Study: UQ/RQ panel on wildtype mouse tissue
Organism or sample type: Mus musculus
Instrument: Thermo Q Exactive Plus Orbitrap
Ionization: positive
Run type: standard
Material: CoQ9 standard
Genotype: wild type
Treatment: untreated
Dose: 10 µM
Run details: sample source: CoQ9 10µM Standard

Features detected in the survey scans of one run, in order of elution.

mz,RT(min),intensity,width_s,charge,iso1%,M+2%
803.6,8.95,7.8e3,3,-,-,-
694.5,8.95,7.6e3,2,-,-,-
644.5,8.95,2.3e4,1,-,-,-
696.6,8.95,1.8e4,3,-,-,-
767.5,8.95,1.2e4,11,-,-,-
617.5,8.95,1.2e4,3,1,39,-
659.5,8.95,1.1e4,3,-,-,-
684.4,8.95,7.9e3,1,-,-,-
857.7,8.95,1.3e4,2,-,-,-
632.6,8.95,1.0e4,8,-,-,-
698.8,8.95,9.6e3,1,-,-,-
829.6,8.95,9.1e3,1,-,-,-
656.5,8.96,7.3e3,1,-,-,-
818.6,8.96,7.3e3,1,-,-,-
703.5,8.96,7.0e3,2,-,-,-
612.6,8.96,3.1e4,2,-,-,-
801.6,8.96,1.2e4,1,-,-,-
682.8,8.96,9.8e3,3,-,-,-
610.6,8.96,1.5e4,2,-,-,-
849.6,8.96,8.3e3,10,-,-,-
955.7,8.97,8.9e3,15,-,-,-
668.6,8.97,2.4e4,2,-,-,-
696.6,8.97,1.8e4,2,-,-,-
610.6,8.97,1.4e4,3,-,-,-
730.6,8.97,1.2e4,5,-,-,-
916.7,8.98,2.0e4,30,-,-,-
782.7,8.98,9.4e3,3,-,-,-
812.6,8.98,8.6e3,6,-,-,-
719.5,8.98,8.3e3,5,-,-,-
834.7,8.98,7.1e3,3,-,-,-
612.6,8.98,2.9e4,1,1,47,-
698.8,8.98,9.5e3,2,-,-,-
668.6,8.98,2.1e4,1,-,-,-
757.6,8.98,8.7e3,3,-,-,-
854.6,8.98,7.1e3,4,-,-,-
755.6,8.98,8.4e3,7,-,-,-
656.5,8.98,8.0e3,1,-,-,-
646.8,8.99,1.3e4,1,-,-,-
639.6,8.99,8.6e3,7,-,-,-
846.6,8.99,8.5e3,7,-,-,-
706.5,8.99,8.2e3,10,-,-,-
817.6,8.99,9.7e3,2,1,73,-
772.6,8.99,8.1e3,3,-,-,-
604.6,9.00,1.8e4,1,-,-,-
840.7,9.00,1.1e4,8,-,-,-
682.8,9.00,1.0e4,1,-,-,-
970.7,9.00,9.6e3,10,-,-,-
943.7,9.00,1.5e4,11,-,-,-
975.8,9.00,8.3e3,2,-,-,-
781.6,9.00,7.9e3,4,-,-,-
610.2,9.00,7.1e3,8,-,-,-
668.6,9.00,2.6e4,1,-,-,-
857.7,9.00,1.6e4,2,-,-,-
862.6,9.00,8.2e3,1,-,-,-
700.5,9.00,7.7e3,1,-,-,-
677.5,9.00,1.9e4,61,-,-,-
735.5,9.00,1.2e4,6,-,-,-
714.5,9.00,8.0e3,10,-,-,-
829.6,9.00,7.9e3,5,-,-,-
831.6,9.00,7.9e3,3,-,-,-
968.7,9.00,7.7e3,2,-,-,-
611.6,9.00,7.3e3,3,-,-,-
696.7,9.01,1.7e4,2,-,-,-
698.8,9.01,9.6e3,1,-,-,-
764.5,9.01,7.5e3,5,-,-,-
629.5,9.01,1.5e4,8,-,-,-
859.7,9.01,1.1e4,5,-,-,-
682.8,9.01,8.5e3,2,-,-,-
601.5,9.01,7.7e3,1,1,49,-
828.6,9.01,7.0e3,2,-,-,-
613.6,9.01,1.6e4,3,-,-,-
714.7,9.01,1.3e4,10,-,-,-
889.7,9.02,2.9e4,166,-,-,-
614.8,9.02,1.6e4,3,-,-,-
837.6,9.02,1.5e4,3,-,-,-
610.6,9.02,1.4e4,2,-,-,-
657.5,9.02,1.2e4,4,-,-,-
843.7,9.02,1.0e4,5,-,-,-
845.6,9.02,1.2e4,4,-,-,-
698.8,9.02,1.1e4,1,-,-,-
662.7,9.02,1.0e4,3,-,-,-
807.6,9.02,7.3e3,2,-,-,-
641.6,9.02,7.1e3,1,-,-,-
659.5,9.02,1.3e4,3,-,-,-
668.6,9.03,2.3e4,1,-,-,-
644.5,9.03,2.1e4,4,-,-,-
688.5,9.03,1.9e4,3,-,-,-
816.6,9.03,7.0e3,2,-,-,-
857.7,9.03,1.4e4,2,-,-,-
817.5,9.03,7.6e3,2,-,-,-
697.6,9.03,1.0e4,2,-,-,-
744.6,9.03,9.5e3,7,-,-,-
628.5,9.04,2.6e4,3,-,-,-
782.7,9.04,8.0e3,1,-,-,-
698.8,9.04,1.1e4,2,-,-,-
612.6,9.04,2.9e4,1,-,-,-
832.6,9.04,1.2e4,2,-,-,-
601.5,9.04,7.0e3,1,-,-,-
638.6,9.05,1.7e4,1,-,-,-
682.8,9.05,7.7e3,1,-,-,-
798.6,9.05,7.4e3,3,-,-,-
668.6,9.05,2.6e4,3,-,-,-
613.6,9.05,1.6e4,2,-,-,-
704.5,9.05,1.1e4,12,-,-,-
696.7,9.05,1.7e4,4,-,-,-
604.6,9.05,1.3e4,1,-,-,-
673.5,9.05,1.1e4,2,-,-,-
656.5,9.05,7.0e3,1,-,-,-
829.6,9.05,7.2e3,1,-,-,-
743.5,9.05,7.0e3,2,-,-,-
628.5,9.06,2.3e4,2,-,-,-
645.5,9.06,1.2e4,1,-,-,-
657.5,9.06,1.2e4,2,-,-,-
700.5,9.06,7.2e3,1,-,-,-
857.7,9.06,1.5e4,1,-,-,-
605.5,9.06,1.3e4,1,-,-,-
954.7,9.06,1.1e4,2,-,-,-
877.7,9.06,9.5e3,13,-,-,-
900.7,9.06,7.6e3,2,-,-,-
782.7,9.06,7.3e3,1,-,-,-
901.7,9.06,1.3e4,8,-,-,-
961.7,9.06,1.1e4,10,-,-,-
614.8,9.06,1.8e4,4,-,-,-
646.8,9.06,1.6e4,3,-,-,-
787.6,9.06,1.4e4,5,-,-,-
714.7,9.06,1.3e4,1,-,-,-
670.4,9.06,1.0e4,4,-,-,-
682.8,9.06,1.0e4,1,-,-,-
782.7,9.06,1.0e4,1,-,-,-
759.6,9.06,9.9e3,2,-,-,-
815.6,9.06,7.8e3,3,-,-,-
653.5,9.06,7.1e3,7,-,-,-
610.6,9.07,1.4e4,4,-,-,-
830.6,9.07,8.8e3,5,1,61,-
734.7,9.07,7.2e3,2,-,-,-
758.6,9.07,8.4e3,10,-,-,-
684.4,9.07,7.2e3,3,-,-,-
638.6,9.07,1.7e4,2,-,-,-
828.6,9.07,7.2e3,1,-,-,-
959.7,9.07,7.2e3,1,-,-,-
857.7,9.07,1.4e4,2,-,-,-
689.5,9.07,1.0e4,4,-,-,-
757.5,9.07,9.2e3,6,-,-,-
755.6,9.07,8.2e3,5,-,-,-
773.6,9.08,1.4e4,2,-,-,-
682.8,9.08,1.3e4,2,-,-,-
730.6,9.08,1.1e4,3,-,-,-
820.6,9.08,7.7e3,5,-,-,-
659.5,9.08,1.1e4,3,-,-,-
697.7,9.08,1.0e4,2,-,-,-
638.6,9.08,1.7e4,1,-,-,-
902.7,9.09,1.1e4,10,-,-,-
645.5,9.09,8.7e3,2,-,-,-
605.6,9.09,7.4e3,2,-,-,-
656.5,9.09,7.2e3,2,-,-,-
668.6,9.09,2.3e4,1,-,-,-
616.7,9.09,1.2e4,1,-,-,-
612.6,9.09,2.8e4,1,-,-,-
962.7,9.09,7.3e3,3,-,-,-
668.6,9.10,2.4e4,1,-,-,-
628.5,9.10,2.3e4,6,-,-,-
600.6,9.10,1.3e4,1,-,-,-
657.5,9.10,1.1e4,1,-,-,-
611.3,9.10,9.4e3,8,-,-,-
790.6,9.10,8.5e3,7,-,-,-
782.7,9.10,7.6e3,1,-,-,-
646.8,9.10,1.2e4,2,-,-,-
771.6,9.10,8.4e3,1,-,-,-
757.6,9.11,1.1e4,9,-,-,-
659.5,9.11,9.0e3,1,-,-,-
833.6,9.11,8.9e3,4,-,-,-
969.7,9.11,7.8e3,10,-,-,-
688.5,9.11,1.6e4,4,-,-,-
638.6,9.11,1.5e4,2,-,-,-
730.6,9.11,1.3e4,4,-,-,-
698.7,9.11,7.5e3,1,-,-,-
696.6,9.11,1.6e4,1,1,60,-
815.6,9.11,9.5e3,2,-,-,-
772.6,9.11,7.9e3,3,-,-,-
643.5,9.11,7.9e3,2,-,-,-
828.6,9.11,7.4e3,2,-,-,-
959.7,9.11,7.3e3,2,-,-,-
668.6,9.12,2.5e4,2,-,-,-
604.6,9.12,1.6e4,1,-,-,-
857.6,9.12,1.3e4,1,-,-,-
657.5,9.12,8.3e3,1,-,-,-
724.5,9.12,7.4e3,3,-,-,-
646.6,9.12,1.3e4,1,-,-,-
900.7,9.12,1.2e4,11,-,-,-
645.5,9.12,1.2e4,2,-,-,-
662.7,9.12,1.1e4,6,-,-,-
682.8,9.12,1.1e4,1,-,-,-
829.6,9.12,1.1e4,5,-,-,-
771.6,9.12,9.3e3,2,-,-,-
639.6,9.12,8.5e3,10,-,-,-
834.7,9.12,8.4e3,4,-,-,-
975.8,9.12,8.0e3,4,-,-,-
934.9,9.12,7.9e3,15,-,-,-
614.8,9.12,1.6e4,6,-,-,-
631.6,9.12,1.2e4,4,-,-,-
